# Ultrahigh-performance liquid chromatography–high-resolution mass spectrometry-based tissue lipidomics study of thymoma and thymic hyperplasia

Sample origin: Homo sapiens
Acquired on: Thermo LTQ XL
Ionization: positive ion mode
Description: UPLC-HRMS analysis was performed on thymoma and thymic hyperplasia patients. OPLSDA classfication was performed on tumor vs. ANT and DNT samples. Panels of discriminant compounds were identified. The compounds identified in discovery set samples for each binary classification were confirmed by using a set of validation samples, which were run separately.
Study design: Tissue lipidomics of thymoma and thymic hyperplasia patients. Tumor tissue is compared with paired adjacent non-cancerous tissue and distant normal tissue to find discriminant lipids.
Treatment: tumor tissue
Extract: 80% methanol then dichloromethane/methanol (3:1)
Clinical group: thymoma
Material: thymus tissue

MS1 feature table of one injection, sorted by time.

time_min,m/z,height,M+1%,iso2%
0.53,453.207,1.1e5,17,-
0.53,462.859,1.0e5,-,-
0.53,112.895,8.9e4,-,-
0.53,497.233,8.1e4,-,-
0.53,409.187,6.1e4,-,-
0.53,152.022,3.9e4,-,-
0.53,541.258,3.8e4,40,-
0.53,457.953,3.0e4,-,-
0.53,305.155,2.9e4,-,-
0.53,388.252,2.9e4,-,-
0.53,353.880,2.9e4,-,-
0.53,148.003,2.9e4,-,-
0.53,429.324,2.6e4,-,-
0.53,162.148,2.3e4,-,-
0.53,344.226,2.0e4,-,-
0.53,136.048,1.7e4,-,-
0.53,241.496,1.4e4,-,-
0.54,163.977,1.5e5,-,-
0.54,129.065,1.1e5,-,-
0.54,287.243,9.7e4,18,-
0.54,196.862,6.5e4,-,-
0.54,480.830,5.3e4,-,-
0.54,306.007,5.1e4,-,-
0.54,310.911,5.0e4,-,-
0.54,473.927,4.1e4,-,-
0.54,614.806,3.8e4,-,-
0.54,453.214,3.8e4,-,-
0.54,496.804,3.8e4,-,-
0.54,258.111,3.4e4,-,-
0.54,254.019,3.3e4,-,-
0.54,337.907,3.1e4,-,-
0.54,646.755,3.1e4,-,-
0.54,352.016,3.0e4,-,-
0.54,625.875,2.9e4,-,-
0.54,184.094,2.8e4,-,-
0.54,609.900,2.7e4,-,-
0.54,137.070,1.9e4,-,-
0.54,394.872,1.9e4,-,-
0.54,114.892,1.6e4,-,-
0.54,1142.283,1.5e4,-,-
0.56,277.104,1.0e5,-,-
0.56,201.933,9.0e4,-,-
0.56,182.081,8.7e4,-,-
0.56,344.857,8.6e4,-,-
0.56,273.167,8.5e4,-,-
0.56,630.780,6.3e4,-,-
0.56,176.936,6.2e4,-,-
0.56,321.980,4.6e4,-,-
0.56,273.493,4.5e4,-,-
0.56,198.744,3.9e4,-,-
0.56,160.132,3.6e4,-,-
0.56,782.728,3.6e4,-,-
0.56,328.883,3.3e4,-,-
0.56,794.964,3.2e4,-,-
0.56,354.177,3.0e4,-,-
0.56,138.048,2.6e4,-,-
0.56,300.200,2.4e4,-,-
0.56,766.753,2.4e4,-,-
0.56,217.165,2.4e4,-,-
0.56,203.151,2.3e4,-,-
0.56,965.977,2.3e4,-,-
0.56,618.224,2.3e4,-,-
0.56,110.026,1.9e4,-,-
0.56,196.783,1.4e4,-,-
0.56,207.997,1.4e4,-,-
0.56,189.123,1.4e4,-,-
0.56,176.999,1.4e4,-,-
0.57,127.122,9.6e4,-,-
0.57,120.065,9.3e4,-,-
0.57,150.058,8.6e4,-,-
0.57,274.873,7.4e4,-,-
0.57,262.237,6.9e4,-,-
0.57,143.048,6.5e4,-,-
0.57,162.118,6.5e4,-,-
0.57,213.074,4.1e4,-,-
0.57,233.078,3.8e4,-,-
0.57,410.845,3.5e4,-,-
0.57,258.900,2.9e4,-,-
0.57,152.021,2.7e4,-,-
0.57,156.042,2.6e4,-,-
0.57,426.820,2.4e4,-,-
0.57,331.208,2.3e4,-,-
0.57,291.974,2.1e4,-,-
0.57,222.988,2.0e4,-,-
0.57,241.154,1.9e4,-,-
0.57,185.031,1.6e4,-,-
0.57,518.251,1.4e4,-,-
0.59,548.282,8.7e4,26,-
0.59,130.086,6.7e4,-,-
0.59,231.099,5.6e4,-,-
0.59,162.119,5.6e4,-,-
0.59,106.950,5.3e4,-,-
0.59,164.116,4.5e4,-,-
0.59,104.096,4.2e4,-,-
0.59,104.071,3.5e4,-,-
0.59,258.898,3.1e4,-,-
0.59,198.737,2.8e4,-,-
0.59,134.026,2.8e4,-,-
0.59,205.097,2.7e4,-,-
0.59,347.182,1.9e4,-,-
